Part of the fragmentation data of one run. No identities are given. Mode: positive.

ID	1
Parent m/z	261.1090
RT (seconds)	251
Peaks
261.110;999
146.081;120
203.018;96
219.123;74
233.066;73
237.144;55
123.089;52
167.089;46
153.008;45
183.104;36

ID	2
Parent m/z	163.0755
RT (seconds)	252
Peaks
163.072;999
105.028;273
106.036;63

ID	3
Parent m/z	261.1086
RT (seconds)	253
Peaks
261.109;999
204.075;90

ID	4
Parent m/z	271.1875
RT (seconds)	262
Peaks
271.187;999
82.945;56
253.143;54
230.216;41
231.096;31
234.159;26

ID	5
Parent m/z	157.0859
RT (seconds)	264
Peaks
157.083;999
111.083;377
97.029;205

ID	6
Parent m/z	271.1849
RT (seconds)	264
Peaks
271.188;999
231.132;153
253.128;145
215.196;142
269.141;134
156.107;131
212.194;75

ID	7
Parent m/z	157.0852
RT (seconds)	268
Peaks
157.081;999
156.042;116
156.105;104
157.046;76
157.173;55

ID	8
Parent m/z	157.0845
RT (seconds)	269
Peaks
157.084;999
141.083;187
100.039;161
124.997;126

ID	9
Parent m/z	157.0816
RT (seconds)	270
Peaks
98.065;999

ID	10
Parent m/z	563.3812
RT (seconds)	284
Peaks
563.377;999
337.107;83
337.078;75
338.107;54
525.170;42
440.840;34
273.016;33
433.314;27
560.374;26
367.151;26
325.011;24
365.150;23
530.860;23
560.744;17

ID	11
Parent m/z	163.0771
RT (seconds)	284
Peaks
163.076;999
105.035;297
104.981;141
91.056;102

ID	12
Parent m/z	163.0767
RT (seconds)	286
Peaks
163.077;999
105.032;541
93.071;133
145.108;117

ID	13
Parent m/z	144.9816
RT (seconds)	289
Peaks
121.967;999
144.981;930

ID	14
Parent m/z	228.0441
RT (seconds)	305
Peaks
228.045;999
211.092;319
149.062;291
105.030;239
113.021;194
167.150;166
211.136;160
191.186;132
151.081;118

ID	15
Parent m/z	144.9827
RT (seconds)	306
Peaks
144.987;999
121.970;388
103.954;226
121.953;191
85.038;165
122.035;41

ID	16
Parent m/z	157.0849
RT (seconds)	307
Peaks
157.084;999
151.975;148

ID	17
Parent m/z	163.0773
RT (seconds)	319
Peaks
163.080;999
105.038;255
105.012;43

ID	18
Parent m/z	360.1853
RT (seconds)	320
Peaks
163.076;999
164.075;206
105.035;103
318.186;50
358.294;43

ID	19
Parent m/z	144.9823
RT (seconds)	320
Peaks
144.981;999
121.966;488
121.949;216
122.025;173
122.962;158
103.958;117
104.081;107

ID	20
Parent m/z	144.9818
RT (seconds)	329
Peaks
144.985;999
121.965;240
122.947;84
121.946;65
103.965;29

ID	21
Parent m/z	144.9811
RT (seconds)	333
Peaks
144.982;999
121.967;514

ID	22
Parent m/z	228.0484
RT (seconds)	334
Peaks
228.045;999
90.979;332
149.064;257
100.116;182
106.041;150
107.033;139
163.939;126
185.047;126
211.075;62
212.095;59

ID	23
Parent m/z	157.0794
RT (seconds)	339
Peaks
115.962;999

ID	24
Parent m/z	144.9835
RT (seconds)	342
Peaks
121.964;999
131.967;208
131.942;172
105.039;155

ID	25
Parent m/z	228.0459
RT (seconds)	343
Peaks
228.046;999
222.100;129
192.129;107
97.063;103
149.061;84
209.154;76
193.121;64
211.095;45

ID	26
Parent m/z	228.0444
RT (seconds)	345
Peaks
228.043;999
211.075;271
149.057;151
211.044;151
111.124;138
161.097;135
149.025;117
198.108;106
186.981;86
151.051;72

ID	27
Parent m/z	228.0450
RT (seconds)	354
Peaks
228.046;999
109.108;145
168.146;135
149.054;123
136.001;98
211.090;96
158.964;92
212.017;70

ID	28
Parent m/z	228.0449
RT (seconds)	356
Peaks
228.044;999
211.081;151
186.962;141
210.167;115
211.104;92

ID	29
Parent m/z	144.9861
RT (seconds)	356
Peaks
144.986;999
121.967;567
131.968;108
128.083;93
123.963;79
103.956;64
122.017;47

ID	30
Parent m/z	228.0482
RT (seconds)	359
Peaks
228.045;999
105.033;186
211.099;122
189.083;106
153.094;100
127.104;70

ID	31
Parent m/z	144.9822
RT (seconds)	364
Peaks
144.979;999
121.968;942
123.963;141

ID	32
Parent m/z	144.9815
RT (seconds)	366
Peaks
121.966;999
131.927;182
123.951;135
122.112;83

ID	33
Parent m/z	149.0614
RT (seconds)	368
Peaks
149.060;999
105.035;117
80.947;64
106.038;46

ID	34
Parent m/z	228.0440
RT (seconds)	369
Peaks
228.046;999
211.095;193
99.120;121
158.961;119
186.959;100
211.056;97
210.168;91
116.110;87
149.055;83
187.106;78
149.037;23

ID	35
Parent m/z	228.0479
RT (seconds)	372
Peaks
228.045;999
90.952;98
105.033;60
209.194;60
109.099;54
209.152;51
149.048;47
209.087;43

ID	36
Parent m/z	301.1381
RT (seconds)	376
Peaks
301.136;999
299.187;99
297.036;92
268.129;76
282.274;64

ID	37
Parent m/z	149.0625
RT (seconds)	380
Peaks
149.059;999
105.022;124
106.038;112
123.943;81

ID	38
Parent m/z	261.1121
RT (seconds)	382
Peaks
261.115;999
208.589;56
101.324;26

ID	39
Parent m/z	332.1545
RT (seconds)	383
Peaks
149.061;999
149.022;155
150.064;118
105.035;105
105.004;47
262.114;45
315.121;41

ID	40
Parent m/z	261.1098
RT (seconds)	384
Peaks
261.106;999
82.038;86
245.053;75
219.096;73

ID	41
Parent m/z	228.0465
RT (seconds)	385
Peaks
228.044;999
99.073;126
201.228;65

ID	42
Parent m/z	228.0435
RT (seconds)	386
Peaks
228.044;999
211.090;177
186.956;157
208.038;155
209.091;138
100.115;135

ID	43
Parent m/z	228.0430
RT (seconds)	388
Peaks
228.044;999
208.041;177
211.103;125
174.134;106
209.145;106
184.063;87
158.959;61

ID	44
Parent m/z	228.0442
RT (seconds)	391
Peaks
228.044;999
149.042;112
105.038;88
105.018;76

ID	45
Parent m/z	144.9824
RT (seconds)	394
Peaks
144.979;999
121.966;523
131.960;169
103.956;150
122.973;126
123.922;111
122.046;48

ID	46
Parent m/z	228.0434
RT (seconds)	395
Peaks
228.046;999
127.106;156
183.124;125
211.074;114
140.012;103
211.021;94

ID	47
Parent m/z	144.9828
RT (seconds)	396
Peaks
144.981;999
121.968;622
103.961;131
123.964;119
131.966;87
122.043;36
122.083;30

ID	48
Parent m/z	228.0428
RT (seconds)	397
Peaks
228.043;999
149.050;133
149.066;126
204.970;117
186.964;105

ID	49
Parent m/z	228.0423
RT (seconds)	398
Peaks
228.041;999
189.089;111
149.040;64

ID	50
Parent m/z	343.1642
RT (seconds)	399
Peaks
163.078;999
163.041;154
164.080;112
341.267;72
105.038;60

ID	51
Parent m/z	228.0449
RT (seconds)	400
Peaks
228.044;999
204.964;142
149.060;107
150.140;97
107.962;89
211.100;55

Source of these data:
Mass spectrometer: maXis
Run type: blank
Method: reverse phase C18, positive ESI, maXis II
Project: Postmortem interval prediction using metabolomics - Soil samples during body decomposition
